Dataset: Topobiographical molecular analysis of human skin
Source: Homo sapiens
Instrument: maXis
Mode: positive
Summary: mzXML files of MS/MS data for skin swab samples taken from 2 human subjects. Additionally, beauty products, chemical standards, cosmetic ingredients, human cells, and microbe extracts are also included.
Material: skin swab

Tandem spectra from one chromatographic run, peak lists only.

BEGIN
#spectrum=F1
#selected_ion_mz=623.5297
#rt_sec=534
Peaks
620.9859: 100%; 620.4868: 92%; 621.4857: 62%; 621.9880: 30%; 173.1541: 13%; 620.9147: 12%
611.9705: 12%; 619.9100: 11%; 597.9509: 10%; 620.4089: 10%
END

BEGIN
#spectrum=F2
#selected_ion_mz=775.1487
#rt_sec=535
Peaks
772.0784: 100%; 772.5815: 94%; 173.1539: 71%; 115.1125: 50%; 773.0847: 47%; 231.1941: 45%
233.1744: 31%; 289.2383: 24%; 175.1313: 22%; 298.7410: 22%
END

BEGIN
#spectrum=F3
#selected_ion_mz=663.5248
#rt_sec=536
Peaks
383.1408: 100%; 327.0764: 85%; 439.2039: 83%; 607.3995: 66%; 384.1484: 38%; 440.2116: 31%
328.0787: 29%; 251.0497: 25%; 661.5419: 24%; 496.2657: 23%
END

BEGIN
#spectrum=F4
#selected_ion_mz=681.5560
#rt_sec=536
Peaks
365.1357: 100%; 663.4527: 81%; 337.1044: 57%; 664.4561: 43%; 439.2033: 41%; 366.1361: 37%
383.1428: 32%; 327.0783: 25%; 495.2711: 24%; 611.9250: 14%
END

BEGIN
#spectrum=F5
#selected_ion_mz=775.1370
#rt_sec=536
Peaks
772.0769: 100%; 772.5823: 92%; 173.1532: 87%; 773.0839: 53%; 231.1932: 28%; 115.1116: 27%
117.0905: 24%; 773.5809: 21%; 175.1344: 20%; 174.1565: 20%
END

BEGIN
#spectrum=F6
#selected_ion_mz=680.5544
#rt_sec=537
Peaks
663.4529: 100%; 365.1363: 78%; 383.1428: 60%; 337.1041: 47%; 664.4577: 43%; 439.2032: 40%
327.0767: 35%; 495.2667: 30%; 366.1397: 19%; 440.2076: 16%
END

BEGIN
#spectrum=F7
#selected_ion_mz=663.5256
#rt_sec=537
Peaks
383.1410: 100%; 327.0751: 74%; 251.0443: 72%; 439.2034: 71%; 607.3901: 55%; 328.0824: 54%
384.1379: 36%; 495.2594: 35%; 611.4274: 25%; 608.3978: 24%
END

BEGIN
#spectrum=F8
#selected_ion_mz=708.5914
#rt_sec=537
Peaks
365.1353: 100%; 663.4549: 41%; 383.1385: 36%; 439.2028: 34%; 366.1390: 29%; 664.4590: 26%
327.0807: 22%; 495.2637: 13%; 440.2028: 12%; 384.1397: 10%
END

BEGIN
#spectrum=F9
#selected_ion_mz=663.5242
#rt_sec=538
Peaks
607.3899: 100%; 383.1406: 96%; 327.0770: 73%; 439.2016: 53%; 608.3924: 32%; 440.2056: 30%
551.3240: 18%; 609.4057: 17%; 307.1083: 16%; 384.1441: 16%
END

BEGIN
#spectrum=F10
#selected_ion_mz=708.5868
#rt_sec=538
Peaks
365.1347: 100%; 439.2038: 59%; 383.1433: 56%; 663.4527: 54%; 664.4531: 33%; 366.1392: 25%
440.2053: 22%; 495.2623: 22%; 496.2661: 19%; 251.0446: 14%
END

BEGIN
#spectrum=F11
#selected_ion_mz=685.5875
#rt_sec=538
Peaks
665.4622: 100%; 611.4183: 65%; 553.3347: 41%; 664.4539: 41%; 609.4062: 34%; 683.1751: 34%
611.9264: 27%; 683.4858: 26%; 552.3327: 26%; 682.6761: 24%
END

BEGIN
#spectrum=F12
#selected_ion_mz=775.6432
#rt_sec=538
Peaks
173.1532: 100%; 772.5820: 99%; 773.0849: 64%; 772.0823: 51%; 115.1107: 44%; 231.1956: 43%
117.0912: 38%; 175.1350: 36%; 233.1752: 34%; 773.5872: 27%
END

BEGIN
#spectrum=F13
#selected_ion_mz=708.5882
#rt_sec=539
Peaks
365.1350: 100%; 663.4541: 90%; 439.2036: 60%; 495.2631: 56%; 383.1427: 49%; 664.4584: 42%
440.2047: 31%; 327.0772: 25%; 384.1458: 25%; 496.2675: 22%
END

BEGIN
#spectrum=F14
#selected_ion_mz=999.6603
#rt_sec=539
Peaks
337.1057: 100%; 338.1100: 18%; 685.4427: 13%; 686.4359: 11%; 335.1779: 3%
END

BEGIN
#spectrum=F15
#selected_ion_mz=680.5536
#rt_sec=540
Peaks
663.4536: 100%; 365.1362: 75%; 383.1393: 56%; 337.1056: 40%; 439.2047: 37%; 664.4587: 37%
327.0789: 25%; 495.2651: 20%; 366.1386: 18%; 384.1433: 15%
END

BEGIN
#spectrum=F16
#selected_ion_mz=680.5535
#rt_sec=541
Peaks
365.1360: 100%; 663.4542: 94%; 383.1402: 58%; 439.2025: 52%; 664.4543: 52%; 337.1038: 37%
327.0776: 33%; 495.2620: 24%; 366.1406: 21%; 384.1425: 14%
END

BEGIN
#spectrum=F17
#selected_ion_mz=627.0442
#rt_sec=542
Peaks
173.1523: 100%; 298.7380: 46%; 625.1294: 44%; 231.1936: 41%; 269.7164: 40%; 624.7945: 38%
328.2620: 31%; 117.0913: 28%; 243.1752: 27%; 327.7577: 27%
END

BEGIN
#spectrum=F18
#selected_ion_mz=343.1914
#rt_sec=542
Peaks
163.0749: 100%; 105.0333: 51%; 106.0383: 19%; 274.1758: 11%; 341.1073: 9%; 341.3643: 9%
314.7155: 9%; 115.0757: 8%; 152.0804: 8%; 164.0788: 8%
END

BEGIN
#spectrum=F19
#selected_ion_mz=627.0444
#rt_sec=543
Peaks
173.1537: 100%; 115.1101: 57%; 269.7201: 44%; 231.1943: 43%; 356.7796: 36%; 298.7395: 32%
233.1738: 32%; 117.0913: 27%; 289.2373: 21%; 625.4669: 19%
END

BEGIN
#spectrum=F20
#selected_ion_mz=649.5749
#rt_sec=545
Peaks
337.1053: 100%; 338.1079: 25%; 646.4548: 14%; 645.9545: 14%; 646.9551: 11%; 647.4539: 8%
637.9426: 6%; 173.1541: 6%; 233.1750: 5%; 640.9935: 5%
END

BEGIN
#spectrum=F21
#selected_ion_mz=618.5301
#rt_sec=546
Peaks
173.1532: 100%; 115.1112: 40%; 233.1724: 33%; 231.1951: 29%; 289.2353: 25%; 117.0918: 24%
291.2152: 22%; 465.3453: 19%; 174.1555: 14%; 175.1330: 14%
END

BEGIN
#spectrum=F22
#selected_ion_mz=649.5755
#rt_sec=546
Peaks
337.1043: 100%; 338.1082: 20%; 646.4576: 19%; 646.9560: 13%; 645.9560: 12%; 647.4546: 9%
647.9513: 6%; 640.9933: 6%; 173.1531: 5%; 641.9988: 4%
END

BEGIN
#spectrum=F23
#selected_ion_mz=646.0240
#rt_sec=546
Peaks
642.4479: 100%; 173.1533: 71%; 115.1120: 70%; 637.9422: 65%; 642.9539: 64%; 337.1052: 60%
637.4376: 56%; 644.4706: 50%; 641.9427: 39%; 309.2060: 35%
END

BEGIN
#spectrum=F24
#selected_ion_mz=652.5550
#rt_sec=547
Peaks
337.1053: 100%; 650.0052: 60%; 650.5058: 41%; 649.5046: 40%; 649.4354: 18%; 338.1069: 15%
651.0065: 14%; 648.9346: 11%; 649.9367: 8%; 641.9902: 6%
END

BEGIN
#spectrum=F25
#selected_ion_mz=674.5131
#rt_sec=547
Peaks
365.1337: 100%; 640.4421: 95%; 640.9457: 60%; 337.1035: 59%; 641.4473: 37%; 671.4528: 12%
619.4144: 11%; 283.2660: 10%; 184.0710: 9%; 654.9350: 9%
END

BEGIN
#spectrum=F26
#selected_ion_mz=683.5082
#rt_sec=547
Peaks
640.4422: 100%; 366.1367: 84%; 640.9457: 76%; 365.1343: 68%; 337.1068: 54%; 338.1047: 53%
641.4457: 47%; 367.1416: 43%; 683.5031: 31%; 664.4522: 19%
END

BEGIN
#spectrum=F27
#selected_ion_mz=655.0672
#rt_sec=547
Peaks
652.4838: 100%; 651.9789: 99%; 337.1022: 64%; 338.1065: 46%; 652.9858: 31%; 653.4885: 19%
627.4780: 15%; 365.1352: 10%; 629.4578: 9%; 627.9720: 9%
END

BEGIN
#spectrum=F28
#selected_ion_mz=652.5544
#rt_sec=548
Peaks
337.1044: 100%; 650.0057: 69%; 649.5053: 63%; 650.5071: 35%; 338.1091: 22%; 651.0086: 16%
649.4315: 11%; 648.9308: 10%; 626.9753: 6%; 339.1107: 5%
END

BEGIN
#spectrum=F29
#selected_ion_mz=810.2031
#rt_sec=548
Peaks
640.4466: 100%; 117.0901: 95%; 640.9543: 92%; 808.6926: 87%; 173.1519: 71%; 283.2597: 71%
725.4215: 65%; 115.1130: 58%; 365.1459: 33%; 807.5543: 31%
END

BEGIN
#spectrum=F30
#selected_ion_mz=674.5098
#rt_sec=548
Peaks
365.1355: 100%; 640.4424: 97%; 640.9458: 62%; 337.1044: 61%; 641.4448: 25%; 671.9503: 12%
672.4837: 10%; 654.9240: 9%; 670.9062: 9%; 626.9776: 9%
END

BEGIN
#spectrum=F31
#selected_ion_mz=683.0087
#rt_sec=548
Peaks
365.1353: 100%; 366.1378: 53%; 640.4442: 49%; 337.1037: 43%; 338.1058: 42%; 640.9471: 39%
641.4463: 18%; 367.1415: 17%; 339.1072: 12%; 495.2865: 8%
END

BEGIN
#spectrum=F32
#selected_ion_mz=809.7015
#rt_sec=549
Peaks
173.1536: 100%; 640.4436: 100%; 283.2630: 93%; 117.0908: 55%; 369.2487: 55%; 725.3089: 52%
285.2663: 51%; 641.4432: 51%; 133.0844: 46%; 640.9396: 45%
END

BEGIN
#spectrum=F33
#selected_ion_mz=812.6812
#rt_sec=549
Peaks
810.6219: 100%; 810.1138: 94%; 809.6128: 89%; 640.4448: 26%; 173.1522: 24%; 811.1213: 24%
117.0899: 16%; 115.1123: 13%; 175.1324: 12%; 233.1794: 12%
END

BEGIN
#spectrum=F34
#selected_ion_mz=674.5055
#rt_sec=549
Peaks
365.1362: 100%; 640.4403: 52%; 640.9421: 42%; 337.1050: 42%; 641.4478: 15%; 672.5042: 9%
654.9229: 9%; 641.9487: 8%; 356.7751: 6%; 199.1317: 5%
END

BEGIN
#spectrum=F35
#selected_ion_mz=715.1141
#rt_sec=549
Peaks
640.4391: 100%; 641.4478: 78%; 283.2602: 65%; 712.5923: 55%; 638.4493: 54%; 712.6849: 54%
713.5662: 49%; 233.1758: 43%; 707.5193: 43%; 509.4451: 42%
END

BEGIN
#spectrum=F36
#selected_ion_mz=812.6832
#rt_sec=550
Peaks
809.6147: 100%; 810.1130: 91%; 810.6124: 48%; 811.1187: 23%; 115.1111: 14%; 809.6915: 10%
640.4427: 10%; 640.9464: 8%; 289.2313: 8%; 365.1332: 7%
END

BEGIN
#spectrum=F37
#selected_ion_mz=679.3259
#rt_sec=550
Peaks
365.1358: 100%; 337.1040: 63%; 366.1368: 21%; 640.4398: 11%; 338.1074: 9%; 657.4136: 5%
367.1423: 5%; 640.9521: 5%
END

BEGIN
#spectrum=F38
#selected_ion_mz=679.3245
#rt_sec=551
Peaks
365.1369: 100%; 337.1043: 39%; 366.1406: 25%; 338.1074: 12%; 367.1408: 6%; 640.4456: 4%
383.1437: 4%; 339.1101: 4%
END

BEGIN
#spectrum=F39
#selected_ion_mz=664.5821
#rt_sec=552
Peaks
115.1103: 100%; 656.0034: 97%; 117.0888: 81%; 656.4949: 63%; 173.1547: 62%; 662.5067: 53%
231.2004: 46%; 656.9989: 45%; 270.2464: 44%; 174.1569: 37%
END

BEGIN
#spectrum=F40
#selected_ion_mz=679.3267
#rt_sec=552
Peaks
365.1361: 100%; 337.1048: 52%; 366.1392: 23%; 338.1074: 11%; 367.1453: 4%; 640.9485: 4%
END

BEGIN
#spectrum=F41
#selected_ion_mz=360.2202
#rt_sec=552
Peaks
163.0756: 100%; 105.0333: 24%; 164.0785: 16%
END

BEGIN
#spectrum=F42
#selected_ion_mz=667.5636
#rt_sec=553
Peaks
664.5106: 100%; 665.0110: 97%; 665.5140: 58%; 666.0165: 19%; 173.1523: 19%; 656.5008: 18%
655.9999: 12%; 117.0897: 11%; 115.1111: 9%; 231.1951: 8%
END

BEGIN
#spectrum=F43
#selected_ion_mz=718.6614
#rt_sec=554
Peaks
556.5280: 100%; 557.5310: 39%; 266.2841: 38%; 233.1757: 23%; 309.2865: 16%; 538.5215: 14%
109.1019: 14%; 502.4958: 13%; 558.5424: 13%; 640.4332: 13%
END

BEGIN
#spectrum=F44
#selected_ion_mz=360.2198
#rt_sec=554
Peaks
163.0753: 100%; 105.0335: 35%; 164.0780: 17%; 106.0360: 5%
END

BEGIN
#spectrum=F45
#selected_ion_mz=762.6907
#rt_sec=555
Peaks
600.5533: 100%; 601.5565: 52%; 282.2789: 28%; 582.5389: 22%; 583.5517: 21%; 602.5538: 19%
300.2924: 18%; 564.5416: 18%; 283.2838: 17%; 365.1335: 16%
END

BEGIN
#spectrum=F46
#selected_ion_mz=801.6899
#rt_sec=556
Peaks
173.1535: 100%; 231.1928: 59%; 347.2858: 45%; 115.1124: 37%; 117.0890: 29%; 269.7179: 24%
262.2533: 23%; 799.2346: 21%; 175.1336: 18%; 737.0739: 18%
END

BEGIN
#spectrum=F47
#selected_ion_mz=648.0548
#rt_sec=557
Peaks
337.1049: 100%; 338.1074: 17%; 231.1943: 11%; 173.1531: 10%; 233.1721: 10%; 115.1097: 6%
291.2177: 4%; 117.0879: 4%; 465.3436: 3%; 175.1327: 3%
END

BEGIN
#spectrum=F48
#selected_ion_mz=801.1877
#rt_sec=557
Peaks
115.1123: 100%; 231.1936: 96%; 173.1537: 76%; 117.0926: 58%; 175.1319: 50%; 233.1760: 41%
298.7384: 31%; 669.9720: 30%; 799.5909: 29%; 289.2379: 28%
END

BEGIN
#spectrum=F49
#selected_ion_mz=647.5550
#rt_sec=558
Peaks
337.1057: 100%; 173.1538: 32%; 115.1102: 23%; 231.1960: 18%; 117.0903: 16%; 233.1760: 10%
291.2141: 9%; 175.1340: 9%; 338.1079: 8%; 465.3442: 8%
END

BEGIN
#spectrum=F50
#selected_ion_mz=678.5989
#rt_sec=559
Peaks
365.1371: 100%; 337.1051: 65%; 366.1394: 27%; 675.4777: 25%; 674.9771: 18%; 675.9769: 15%
338.1092: 13%; 173.1533: 9%; 676.4777: 9%; 117.0936: 5%
END

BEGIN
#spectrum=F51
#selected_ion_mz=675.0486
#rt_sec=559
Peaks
365.1359: 100%; 337.1055: 40%; 671.4775: 21%; 670.9698: 16%; 671.9731: 13%; 115.1118: 9%
173.1559: 8%; 672.4778: 6%; 670.0223: 6%; 231.1972: 6%
END

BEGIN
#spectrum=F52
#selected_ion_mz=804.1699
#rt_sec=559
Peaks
801.1012: 100%; 801.6075: 90%; 117.0907: 88%; 173.1531: 82%; 115.1118: 54%; 802.6104: 53%
802.1052: 49%; 283.2652: 47%; 233.1736: 36%; 231.1973: 30%
END

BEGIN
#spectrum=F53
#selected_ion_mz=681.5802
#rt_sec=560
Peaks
365.1366: 100%; 337.1055: 51%; 678.5264: 51%; 679.0276: 45%; 679.5312: 28%; 366.1415: 24%
677.9493: 11%; 338.1097: 9%; 680.0321: 9%; 678.4595: 9%
END

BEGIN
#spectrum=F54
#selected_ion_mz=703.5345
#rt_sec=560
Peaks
365.1366: 100%; 669.4662: 38%; 669.9683: 31%; 670.4714: 16%; 366.1401: 15%; 701.5245: 7%
670.9783: 7%; 700.8772: 6%; 701.2040: 5%; 671.4651: 5%
END

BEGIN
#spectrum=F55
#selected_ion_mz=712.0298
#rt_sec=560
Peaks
669.9696: 100%; 669.4668: 96%; 670.4723: 50%; 366.1433: 46%; 365.1375: 43%; 367.1429: 33%
687.1515: 16%; 247.0391: 15%; 368.1467: 14%; 709.6056: 14%
END

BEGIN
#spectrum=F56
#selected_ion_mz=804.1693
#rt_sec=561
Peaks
801.6050: 100%; 173.1537: 74%; 801.1034: 59%; 231.1966: 42%; 115.1115: 39%; 802.1077: 30%
233.1734: 30%; 117.0909: 29%; 298.7433: 23%; 802.6060: 19%
END

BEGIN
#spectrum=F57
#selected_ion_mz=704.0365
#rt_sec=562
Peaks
365.1363: 100%; 669.4677: 35%; 366.1384: 22%; 669.9677: 17%; 670.4676: 9%; 522.5248: 5%
701.5342: 5%; 684.9467: 4%; 163.0728: 4%; 700.8623: 4%
END

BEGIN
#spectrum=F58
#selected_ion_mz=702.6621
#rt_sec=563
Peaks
365.1349: 100%; 669.9640: 46%; 669.4703: 39%; 522.5227: 28%; 670.4705: 25%; 700.5333: 17%
540.5342: 16%; 309.2782: 12%; 523.5246: 12%; 302.3034: 10%
END

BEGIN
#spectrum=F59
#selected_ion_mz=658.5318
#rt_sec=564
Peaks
656.4985: 100%; 655.9962: 87%; 173.1532: 62%; 656.9987: 58%; 115.1121: 51%; 231.1958: 41%
117.0901: 40%; 289.2341: 34%; 233.1733: 30%; 175.1307: 28%
END

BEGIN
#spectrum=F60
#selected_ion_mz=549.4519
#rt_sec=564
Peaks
547.4074: 100%; 547.7379: 95%; 543.7086: 57%; 542.0585: 55%; 214.1584: 54%; 233.1761: 51%
541.7338: 45%; 117.0909: 44%; 543.3831: 41%; 301.2161: 40%
END

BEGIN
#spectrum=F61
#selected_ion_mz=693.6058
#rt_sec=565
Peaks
685.0118: 100%; 115.1107: 78%; 173.1542: 74%; 174.1622: 55%; 298.7442: 52%; 299.2402: 48%
289.2392: 39%; 117.0869: 35%; 688.0042: 35%; 429.2878: 34%
END

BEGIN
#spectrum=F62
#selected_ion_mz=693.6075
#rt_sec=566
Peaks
117.0910: 100%; 685.0158: 99%; 173.1537: 62%; 231.1924: 53%; 233.1718: 48%; 687.4977: 45%
685.5173: 43%; 115.1116: 39%; 353.0780: 30%; 175.1319: 30%
END

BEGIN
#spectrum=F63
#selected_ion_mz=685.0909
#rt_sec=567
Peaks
173.1527: 100%; 366.1383: 82%; 115.1124: 62%; 683.1666: 37%; 682.8337: 36%; 269.7216: 35%
298.7399: 33%; 261.1081: 31%; 233.1762: 30%; 367.1371: 30%
END

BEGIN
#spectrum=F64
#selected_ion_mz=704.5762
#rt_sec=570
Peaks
365.1358: 100%; 366.1409: 16%; 283.2670: 7%; 702.1890: 6%; 367.1398: 5%; 702.8500: 4%
255.2322: 4%; 700.4916: 4%; 175.1351: 3%; 309.2770: 3%
END

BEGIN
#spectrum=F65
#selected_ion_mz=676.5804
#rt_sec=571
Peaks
365.1367: 100%; 337.1047: 44%; 366.1405: 15%; 338.1074: 5%; 231.1946: 5%; 173.1533: 5%
END

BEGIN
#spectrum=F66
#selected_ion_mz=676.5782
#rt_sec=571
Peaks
365.1351: 100%; 337.1035: 46%; 366.1376: 21%; 338.1101: 10%; 173.1538: 10%; 231.1962: 5%
115.1107: 4%; 117.0911: 4%; 367.1447: 3%; 175.1331: 3%
END

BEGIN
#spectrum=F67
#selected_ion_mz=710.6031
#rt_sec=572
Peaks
365.1348: 100%; 708.0469: 81%; 707.5447: 62%; 366.1372: 50%; 708.5502: 43%; 707.4745: 19%
706.9706: 15%; 709.0473: 12%; 367.1390: 10%; 685.0262: 9%
END

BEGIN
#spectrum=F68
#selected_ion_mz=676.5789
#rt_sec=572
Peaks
365.1347: 100%; 337.1038: 48%; 366.1381: 20%; 173.1525: 11%; 338.1074: 8%; 231.1941: 7%
117.0893: 4%; 115.1105: 4%; 233.1701: 4%; 673.4927: 4%
END

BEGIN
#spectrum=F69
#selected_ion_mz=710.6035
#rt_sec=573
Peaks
365.1343: 100%; 708.0479: 60%; 707.5447: 59%; 366.1391: 43%; 707.4749: 28%; 708.5482: 25%
706.9744: 19%; 707.9750: 14%; 367.1382: 13%; 709.0528: 12%
END

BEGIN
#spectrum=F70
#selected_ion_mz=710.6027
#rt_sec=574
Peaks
365.1360: 100%; 708.0498: 91%; 707.5464: 79%; 708.5498: 41%; 366.1404: 34%; 706.9761: 21%
709.0506: 13%; 707.4776: 11%; 367.1380: 9%; 173.1539: 8%
END

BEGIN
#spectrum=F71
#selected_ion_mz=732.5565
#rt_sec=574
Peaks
698.9908: 100%; 698.4849: 86%; 699.4819: 48%; 309.2816: 23%; 589.4936: 18%; 700.0046: 17%
337.1119: 13%; 365.1407: 13%; 704.4984: 11%; 730.5430: 11%
END

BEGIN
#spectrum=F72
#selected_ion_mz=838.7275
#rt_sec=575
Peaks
835.7161: 100%; 175.1355: 96%; 231.1914: 89%; 117.0891: 84%; 309.2812: 79%; 173.1562: 75%
115.1158: 66%; 310.2878: 66%; 834.7108: 54%; 830.9396: 50%
END

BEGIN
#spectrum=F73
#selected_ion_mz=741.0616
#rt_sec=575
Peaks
698.4865: 100%; 698.9894: 78%; 699.4966: 25%; 219.1790: 14%; 173.1554: 13%; 309.2783: 12%
664.4922: 12%; 688.4906: 11%; 738.6064: 11%; 153.1245: 11%
END

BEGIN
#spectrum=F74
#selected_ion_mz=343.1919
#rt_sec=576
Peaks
163.0750: 100%; 105.0326: 36%; 164.0791: 12%; 235.1603: 8%; 327.2176: 7%; 328.2326: 7%
275.1975: 7%; 341.2695: 7%; 169.0058: 6%; 291.2090: 6%
END

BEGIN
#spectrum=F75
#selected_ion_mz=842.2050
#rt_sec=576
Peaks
839.1366: 100%; 839.6385: 69%; 838.6378: 52%; 173.1529: 33%; 840.1303: 27%; 840.6602: 16%
117.0907: 16%; 698.4893: 13%; 838.8380: 13%; 100.0828: 13%
END

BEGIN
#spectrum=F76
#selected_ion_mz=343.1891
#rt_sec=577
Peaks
163.0747: 100%; 105.0345: 21%; 164.0803: 16%; 165.0845: 7%; 106.0383: 7%; 175.9534: 6%
107.9579: 6%; 325.1993: 6%; 327.1923: 6%; 211.1699: 6%
END

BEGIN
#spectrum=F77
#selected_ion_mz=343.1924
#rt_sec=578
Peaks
163.0759: 100%; 105.0323: 45%; 164.0799: 15%; 107.9639: 10%; 309.2064: 8%; 341.2676: 7%
284.3054: 5%; 178.1254: 5%; 106.0361: 4%; 192.0943: 4%
END

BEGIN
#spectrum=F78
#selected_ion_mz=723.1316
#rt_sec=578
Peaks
283.2614: 100%; 721.3219: 80%; 173.1539: 67%; 720.6309: 48%; 117.0922: 43%; 714.5421: 41%
381.1038: 34%; 115.1101: 31%; 720.8596: 30%; 289.2445: 27%
END

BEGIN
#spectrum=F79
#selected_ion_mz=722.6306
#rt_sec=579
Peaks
720.6330: 100%; 173.1534: 95%; 283.2650: 59%; 720.2189: 48%; 117.0899: 44%; 714.5385: 41%
115.1118: 39%; 119.0840: 37%; 381.1107: 34%; 233.1741: 32%
END

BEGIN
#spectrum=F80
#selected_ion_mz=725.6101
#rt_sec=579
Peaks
723.0522: 100%; 722.5494: 76%; 723.5535: 49%; 724.0538: 33%; 115.1114: 14%; 173.1537: 11%
381.1096: 11%; 159.1356: 10%; 117.0917: 10%; 722.2027: 9%
END

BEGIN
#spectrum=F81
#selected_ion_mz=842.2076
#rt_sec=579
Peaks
839.1367: 100%; 839.6395: 67%; 838.6331: 55%; 840.1367: 42%; 173.1541: 23%; 840.6418: 15%
115.1098: 10%; 231.1942: 10%; 117.0920: 8%; 233.1732: 8%
END

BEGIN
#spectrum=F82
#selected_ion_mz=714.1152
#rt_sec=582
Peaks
173.1537: 100%; 231.1945: 81%; 298.7383: 80%; 712.0179: 74%; 712.0579: 74%; 270.2200: 71%
711.0367: 70%; 115.1128: 69%; 289.2363: 64%; 269.7172: 58%
END

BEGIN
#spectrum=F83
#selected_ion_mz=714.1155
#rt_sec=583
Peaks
173.1546: 100%; 231.1942: 91%; 269.7216: 38%; 117.0929: 33%; 233.1725: 32%; 175.1314: 30%
298.7423: 30%; 712.0037: 26%; 250.1995: 24%; 289.2327: 22%
END

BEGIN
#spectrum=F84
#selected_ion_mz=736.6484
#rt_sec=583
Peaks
733.5156: 100%; 734.0234: 56%; 733.0211: 47%; 734.5157: 38%; 233.1846: 28%; 733.8915: 25%
309.2750: 24%; 337.0982: 24%; 173.1522: 20%; 281.2530: 20%
END

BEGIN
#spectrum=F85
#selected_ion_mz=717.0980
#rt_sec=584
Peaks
714.5403: 100%; 714.0403: 93%; 173.1530: 84%; 715.0413: 64%; 117.0902: 43%; 231.1962: 43%
115.1112: 40%; 269.7183: 36%; 715.5478: 29%; 174.1560: 26%
END

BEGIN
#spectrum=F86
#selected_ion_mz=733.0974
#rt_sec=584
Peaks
729.0091: 100%; 309.2793: 82%; 117.0929: 56%; 729.5156: 55%; 730.5356: 54%; 233.1749: 51%
730.0150: 44%; 730.5991: 40%; 725.0057: 39%; 730.8517: 37%
END

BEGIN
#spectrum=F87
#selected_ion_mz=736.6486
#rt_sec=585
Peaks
733.5189: 100%; 734.0237: 61%; 733.0197: 44%; 734.5134: 39%; 735.0288: 27%; 115.1122: 22%
175.1351: 17%; 173.1550: 14%; 728.0554: 14%; 309.2759: 12%
END

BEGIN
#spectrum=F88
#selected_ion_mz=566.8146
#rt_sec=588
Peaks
561.4097: 100%; 233.1739: 93%; 559.4229: 85%; 559.7640: 79%; 561.0786: 67%; 560.1010: 61%
561.7520: 61%; 562.7329: 61%; 563.3875: 61%; 269.7220: 57%
END

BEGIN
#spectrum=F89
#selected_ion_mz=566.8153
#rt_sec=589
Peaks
561.0773: 100%; 561.4189: 63%; 559.4287: 60%; 175.1357: 52%; 563.0651: 46%; 563.3951: 46%
173.1510: 43%; 226.9510: 41%; 272.1974: 40%; 561.7535: 40%
END

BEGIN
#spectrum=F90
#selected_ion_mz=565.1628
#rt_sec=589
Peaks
562.0753: 100%; 559.4269: 69%; 561.4088: 61%; 430.9171: 59%; 561.0747: 59%; 231.1900: 56%
175.1331: 55%; 243.1722: 44%; 299.2391: 41%; 559.7549: 40%
END

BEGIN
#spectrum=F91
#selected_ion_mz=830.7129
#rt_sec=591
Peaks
231.1917: 100%; 115.1122: 93%; 173.1522: 88%; 309.2812: 76%; 299.2410: 72%; 117.0921: 64%
371.2462: 45%; 347.2765: 43%; 233.1746: 42%; 727.5192: 41%
END

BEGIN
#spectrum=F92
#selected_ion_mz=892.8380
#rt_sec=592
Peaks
283.2628: 100%; 311.2972: 50%; 115.1116: 32%; 173.1552: 27%; 284.2628: 22%; 291.2174: 21%
226.9518: 16%; 337.1034: 16%; 891.1555: 16%; 446.9003: 16%
END

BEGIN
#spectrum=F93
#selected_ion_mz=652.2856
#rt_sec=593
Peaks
337.1055: 100%; 338.1068: 28%; 339.1068: 13%; 365.1357: 3%
END

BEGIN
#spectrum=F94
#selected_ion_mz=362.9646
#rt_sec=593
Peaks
163.0755: 100%; 164.0798: 32%; 105.0326: 29%; 243.0970: 25%; 106.0352: 17%; 244.1007: 16%
158.9630: 15%; 293.8854: 14%; 162.9534: 11%; 129.9881: 10%
END

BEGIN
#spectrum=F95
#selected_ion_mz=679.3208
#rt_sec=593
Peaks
365.1347: 100%; 337.1048: 58%; 366.1404: 19%; 338.1082: 12%
END

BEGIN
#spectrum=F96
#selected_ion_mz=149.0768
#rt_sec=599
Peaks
105.0340: 100%; 106.0409: 31%; 113.9625: 24%; 130.9669: 22%; 89.9396: 16%; 130.0052: 15%
128.9527: 14%; 107.9530: 14%; 132.0042: 14%; 126.9652: 10%
END

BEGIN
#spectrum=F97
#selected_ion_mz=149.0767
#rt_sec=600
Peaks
105.0333: 100%; 130.9648: 17%; 130.0107: 14%; 139.9813: 12%; 75.1012: 11%; 90.9016: 10%
112.9529: 10%; 128.9451: 9%; 131.9436: 9%; 109.9619: 9%
END
